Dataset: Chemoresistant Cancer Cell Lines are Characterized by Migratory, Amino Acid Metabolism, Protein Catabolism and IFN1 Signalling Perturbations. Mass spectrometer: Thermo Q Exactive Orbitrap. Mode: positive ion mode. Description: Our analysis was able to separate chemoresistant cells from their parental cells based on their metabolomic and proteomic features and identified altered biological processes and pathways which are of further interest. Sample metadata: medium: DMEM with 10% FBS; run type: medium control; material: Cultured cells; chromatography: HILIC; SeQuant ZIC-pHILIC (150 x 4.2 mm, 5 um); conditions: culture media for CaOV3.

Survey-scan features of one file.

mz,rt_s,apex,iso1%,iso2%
246.876,351,7.7e5,-,-
181.108,352,7.2e5,-,-
246.170,352,6.1e5,-,-
326.823,352,6.0e5,-,-
190.050,352,5.9e5,-,-
279.091,352,4.8e5,-,-
90.091,352,4.6e5,-,-
145.009,353,1.0e6,-,-
382.301,354,5.2e5,-,-
103.951,354,4.9e5,-,-
285.816,355,2.6e6,-,-
124.052,355,5.5e5,-,-
214.100,355,4.9e5,-,-
647.557,356,6.1e5,-,-
287.815,357,5.2e5,-,-
324.806,358,6.7e5,-,-
215.035,361,1.4e6,-,-
242.792,361,1.0e6,-,-
241.154,361,4.5e5,-,-
419.773,362,1.0e6,-,-
151.862,362,9.0e5,-,-
128.953,362,5.6e5,-,-
339.345,362,5.2e5,-,-
422.744,362,4.9e5,-,-
144.962,363,2.7e6,-,-
240.794,364,8.5e5,-,-
123.060,364,5.6e5,-,-
88.076,364,4.8e5,-,-
331.724,364,4.7e5,-,-
103.952,365,5.6e5,-,-
171.149,366,5.4e5,-,-
704.578,367,4.9e5,-,-
144.959,367,2.3e6,-,-
242.880,367,1.5e6,-,-
147.000,367,1.4e6,-,-
235.952,367,5.5e5,-,-
814.688,367,4.6e5,-,-
244.878,368,1.9e6,-,-
145.030,368,1.3e6,-,-
168.069,368,8.0e5,-,-
333.811,368,6.8e5,-,-
786.597,368,5.1e5,-,-
146.934,370,5.9e5,-,-
144.934,371,1.2e6,-,-
249.185,371,6.0e5,-,-
123.060,371,5.6e5,-,-
145.005,373,1.9e6,-,-
374.748,373,1.8e6,-,-
147.003,373,9.7e5,-,-
144.963,374,2.1e6,-,-
146.958,374,9.4e5,-,-
329.845,375,5.0e5,-,-
144.103,376,5.9e5,-,-
279.159,377,7.7e5,-,-
418.777,378,7.9e5,-,-
146.081,378,5.6e5,-,-
246.876,378,4.5e5,-,-
257.150,379,1.6e6,-,-
147.000,379,9.6e5,-,-
145.002,380,2.1e6,-,-
287.124,380,8.6e5,-,-
376.748,380,7.0e5,-,-
862.436,380,5.5e5,-,-
405.199,380,4.9e5,-,-
144.963,381,1.7e6,-,-
416.779,382,2.4e6,-,-
370.752,382,1.6e6,-,-
461.684,382,1.1e6,-,-
384.221,382,6.8e5,-,-
130.086,383,5.0e5,-,-
340.281,384,4.8e5,-,-
144.960,385,1.5e6,-,-
412.783,387,2.0e6,-,-
324.806,387,5.9e5,-,-
459.686,387,5.4e5,-,-
235.888,387,5.4e5,-,-
212.085,387,5.2e5,-,-
316.284,387,5.2e5,-,-
239.128,388,4.8e5,-,-
814.686,389,6.7e5,-,-
678.577,389,9.2e5,-,-
144.934,389,6.3e5,-,-
144.956,390,6.7e5,-,-
752.405,391,8.2e5,-,-
116.071,391,5.4e5,-,-
259.220,391,4.8e5,-,-
145.005,392,1.6e6,-,-
144.967,392,1.3e6,-,-
592.645,394,7.2e5,-,-
186.124,394,4.7e5,-,-
145.000,397,1.4e6,-,-
463.682,397,1.0e6,-,-
144.934,397,7.5e5,-,-
860.437,398,6.4e5,-,-
88.076,398,5.0e5,-,-
333.723,398,4.6e5,-,-
241.155,399,6.7e5,-,-
392.287,399,5.7e5,-,-
288.253,401,2.1e6,-,-
146.999,401,5.3e5,-,-
372.750,403,2.2e6,-,-
400.244,403,1.9e6,-,-
329.846,403,5.4e5,-,-
686.569,404,1.3e6,-,-
771.505,404,1.1e6,-,-
507.709,404,9.5e5,-,-
172.097,404,5.9e5,-,-
276.196,405,1.9e6,-,-
331.724,405,7.3e5,-,-
221.170,405,6.5e5,-,-
365.206,405,4.8e5,-,-
249.185,405,4.6e5,-,-
336.180,406,7.2e5,-,-
383.217,407,1.6e6,-,-
226.180,407,7.9e5,-,-
145.030,407,6.4e5,-,-
244.190,408,1.8e6,-,-
168.069,408,8.9e5,-,-
503.714,409,1.8e6,-,-
144.998,410,8.0e5,-,-
814.687,410,6.3e5,-,-
725.571,410,5.2e5,-,-
508.706,410,2.0e6,-,-
769.507,410,7.8e5,-,-
693.129,410,5.7e5,-,-
597.638,411,1.4e6,-,-
331.254,411,1.2e6,-,-
589.645,412,2.5e6,-,-
680.573,412,2.2e6,-,-
276.728,412,2.0e6,-,-
313.176,412,5.9e5,-,-
415.282,413,1.4e6,-,-
787.667,413,6.8e5,-,-
626.368,413,6.4e5,-,-
807.573,414,8.2e5,74,-
515.265,414,8.1e5,-,-
331.755,414,7.6e5,-,-
767.389,414,6.1e5,-,-
195.123,416,2.2e6,-,-
684.572,416,2.1e6,-,-
724.568,417,1.3e6,-,-
773.503,417,1.1e6,-,-
453.241,417,1.0e6,-,-
351.250,418,3.3e6,49,-
357.279,418,2.4e6,35,-
454.847,418,1.2e6,-,-
695.128,418,1.1e6,-,-
784.059,418,8.9e5,-,-
775.501,418,6.2e5,-,-
682.573,419,2.6e6,-,-
277.229,419,8.6e5,-,-
97.684,419,7.5e5,-,-
453.464,419,6.2e5,-,-
604.198,419,5.9e5,-,-
785.590,420,1.4e6,68,-
85.064,420,7.6e5,-,-
342.265,420,6.4e5,-,-
464.335,420,1.2e6,-,-
113.335,420,1.1e6,-,-
498.402,421,1.9e6,-,-
227.677,421,1.5e6,-,-
232.191,421,8.4e5,-,-
144.959,421,7.8e5,-,-
100.112,422,2.3e6,-,-
419.056,422,1.7e6,-,-
421.055,422,1.6e6,-,-
316.197,422,1.1e6,-,-
249.157,422,9.6e5,-,-
169.876,422,5.7e5,-,-
272.233,423,3.4e6,-,-
446.260,423,2.5e6,-,-
178.086,423,2.4e6,-,-
330.123,423,1.8e6,-,-
461.857,423,1.7e6,46,-
509.988,423,9.9e5,-,-
905.678,423,8.8e5,-,-
507.990,423,7.7e5,-,-
241.155,423,7.5e5,-,-
267.145,424,3.3e6,-,-
209.165,424,3.1e6,-,-
239.139,424,3.0e6,-,-
202.086,424,2.7e6,-,-
340.356,424,1.9e6,-,-
221.170,424,1.7e6,-,-
301.128,424,1.7e6,-,-
216.160,424,1.7e6,-,-
160.043,424,1.6e6,-,-
335.106,424,1.4e6,-,-
155.118,424,1.1e6,-,-
224.092,424,1.1e6,-,-
342.373,424,7.2e5,-,-
91.054,425,2.3e6,-,-
175.087,425,1.6e6,-,-
161.071,425,1.5e6,-,-
377.045,425,1.5e6,-,-
190.107,426,3.3e6,-,-
172.097,426,2.9e6,-,-
526.373,426,2.8e6,44,-
217.107,426,2.6e6,-,-
118.065,426,2.5e6,-,-
206.139,426,2.2e6,-,-
202.107,426,1.6e6,-,-
380.173,426,1.5e6,-,-
598.417,426,1.4e6,-,-
204.123,426,1.2e6,-,-
243.134,426,1.2e6,-,-
322.867,426,1.0e6,-,-
277.118,426,9.6e5,-,-
298.347,426,9.2e5,-,-
246.134,426,9.1e5,-,-
378.177,427,2.8e6,-,-
127.050,427,2.8e6,-,-
160.097,427,2.4e6,-,-
293.243,427,2.3e6,-,-
237.134,427,2.3e6,-,-
218.175,427,2.1e6,-,-
188.092,427,2.0e6,-,-
158.081,427,1.9e6,-,-
268.139,427,1.8e6,-,-
170.117,427,1.7e6,-,-
616.425,427,1.6e6,-,-
243.097,427,1.6e6,-,-
159.113,427,1.2e6,-,-
184.097,427,1.1e6,-,-
272.185,427,9.8e5,-,-
168.090,428,2.9e6,-,-
201.986,428,2.2e6,-,-
150.058,428,1.7e6,-,-
288.921,428,1.5e6,-,-
161.092,428,1.5e6,-,-
139.098,428,1.1e6,-,-
115.050,428,8.1e5,-,-
237.087,428,4.8e5,-,-
270.041,429,1.7e6,-,-
290.919,429,1.7e6,-,-
97.040,429,1.4e6,-,-
360.972,429,1.2e6,-,-
144.066,429,1.1e6,-,-
449.905,429,8.3e5,-,-
165.114,429,7.4e5,-,-
146.958,430,9.9e5,-,-
760.583,430,8.0e5,-,-
144.961,431,2.4e6,-,-
304.300,431,2.4e6,-,-
146.081,431,1.8e6,-,-
284.331,431,7.1e5,-,-
104.959,431,6.1e5,-,-
140.082,432,1.7e6,-,-
148.097,432,7.5e5,-,-
147.026,432,5.6e5,-,-
507.709,432,4.9e5,-,-
351.250,433,1.1e6,-,-
419.058,433,8.5e5,-,-
813.681,433,6.0e5,-,-
335.105,433,5.3e5,-,-
145.001,434,2.0e6,-,-
278.989,434,1.7e6,-,-
144.935,434,1.3e6,-,-
171.993,434,7.9e5,-,-
134.081,434,5.5e5,-,-
750.405,434,5.4e5,-,-
130.086,435,2.9e6,-,-
150.112,435,6.8e5,-,-
353.093,435,5.9e5,-,-
126.066,436,4.6e5,-,-
146.996,437,8.9e5,-,-
305.303,437,6.7e5,-,-
262.096,437,5.8e5,-,-
381.937,437,4.6e5,-,-
168.123,438,4.8e5,-,-
145.029,439,1.3e6,-,-
186.124,439,8.1e5,-,-
203.184,440,1.3e6,-,-
397.080,440,9.8e5,-,-
131.962,440,6.8e5,-,-
336.253,440,6.7e5,-,-
289.097,441,8.0e5,-,-
332.122,441,7.4e5,-,-
789.617,441,6.5e5,-,-
418.776,441,5.2e5,-,-
680.463,441,4.8e5,-,-
238.915,442,1.7e6,-,-
244.878,442,1.0e6,-,-
242.880,442,9.3e5,-,-
149.023,442,9.0e5,-,-
128.953,442,6.6e5,-,-
233.158,442,4.6e5,-,-
146.990,443,1.8e6,-,-
368.139,443,1.1e6,-,-
172.116,443,6.8e5,-,-
227.677,443,6.4e5,-,-
292.175,443,4.8e5,-,-
250.051,444,9.5e5,-,-
144.939,444,7.8e5,-,-
91.054,444,6.0e5,-,-
171.149,444,5.1e5,-,-
233.092,445,7.3e5,-,-
219.097,445,6.5e5,-,-
372.249,445,5.5e5,-,-
356.116,445,5.3e5,-,-
145.003,446,2.2e6,-,-
144.957,446,1.1e6,-,-
113.071,448,7.1e5,-,-
193.095,448,6.3e5,-,-
220.107,448,6.1e5,-,-
329.845,449,5.3e5,-,-
336.180,449,4.9e5,-,-
356.279,450,7.9e5,-,-
146.996,450,7.0e5,-,-
272.233,450,6.6e5,-,-
326.823,450,6.2e5,-,-
209.165,450,6.0e5,-,-
153.860,451,7.2e5,-,-
103.951,451,4.9e5,-,-
139.050,452,2.6e6,-,-
241.998,452,1.0e6,-,-
147.003,452,9.4e5,-,-
188.092,452,5.1e5,-,-
279.159,453,7.6e5,-,-
220.129,453,5.7e5,-,-
195.076,454,8.1e5,-,-
305.303,454,6.1e5,-,-
310.130,455,1.0e6,-,-
330.931,455,5.6e5,-,-
313.176,456,5.3e5,-,-
118.082,456,4.6e5,-,-
144.967,457,1.7e6,-,-
121.040,457,1.1e6,-,-
146.964,457,7.8e5,-,-
349.265,457,6.9e5,-,-
418.777,457,5.2e5,-,-
120.056,458,8.1e5,-,-
120.044,458,4.9e5,-,-
523.223,459,8.8e5,-,-
232.191,459,5.7e5,-,-
727.207,460,2.3e6,36,-
226.128,460,1.5e6,-,-
374.236,460,1.4e6,-,-
188.128,460,7.8e5,-,-
217.107,460,6.7e5,-,-
144.962,460,3.2e6,-,-
196.077,460,2.6e6,-,-
170.101,460,2.3e6,-,-
145.005,460,1.8e6,-,-
170.111,460,1.5e6,-,-
146.960,460,1.3e6,-,-
244.263,460,1.2e6,-,-
144.102,460,1.0e6,-,-
146.996,460,1.0e6,-,-
454.891,460,8.5e5,-,-
760.583,460,6.1e5,-,-
134.081,461,2.5e6,-,-
170.069,461,2.0e6,-,-
170.061,461,1.5e6,-,-
273.059,461,8.0e5,-,-
135.063,461,6.5e5,-,-
118.065,461,6.5e5,-,-
146.999,461,6.0e5,-,-
705.225,462,2.5e6,-,-
396.249,462,1.2e6,-,-
170.142,462,9.9e5,-,-
594.208,462,8.1e5,-,-
166.980,462,6.1e5,-,-
240.794,462,5.7e5,-,-
584.134,462,4.6e5,-,-
209.102,463,3.3e6,-,-
275.027,463,2.6e6,-,-
274.055,463,2.6e6,-,-
452.893,463,2.1e6,-,-
450.895,463,1.5e6,-,-
365.958,463,1.0e6,-,-
271.119,463,8.2e5,-,-
151.862,463,8.0e5,-,-
356.116,463,7.4e5,-,-
336.181,463,6.2e5,-,-
92.058,463,5.1e5,-,-
171.078,464,1.8e6,-,-
176.092,464,1.4e6,-,-
124.076,464,1.2e6,-,-
346.145,464,1.0e6,-,-
247.074,464,8.4e5,-,-
541.826,464,8.0e5,-,-
90.055,464,6.7e5,-,-
274.032,464,6.4e5,-,-
348.144,464,6.0e5,-,-
564.204,465,1.9e6,29,-
124.039,465,1.4e6,-,-
198.078,465,7.6e5,-,-
114.091,465,7.4e5,-,-
300.040,465,5.8e5,-,-
706.227,466,1.1e6,-,-
286.103,467,6.3e5,-,-
210.043,468,1.6e6,-,-
145.001,468,1.3e6,-,-
207.076,468,1.0e6,-,-
450.169,468,6.2e5,-,-
637.385,469,1.7e6,-,-
377.145,469,1.4e6,-,-
256.300,469,1.4e6,-,-
222.123,469,8.5e5,-,-
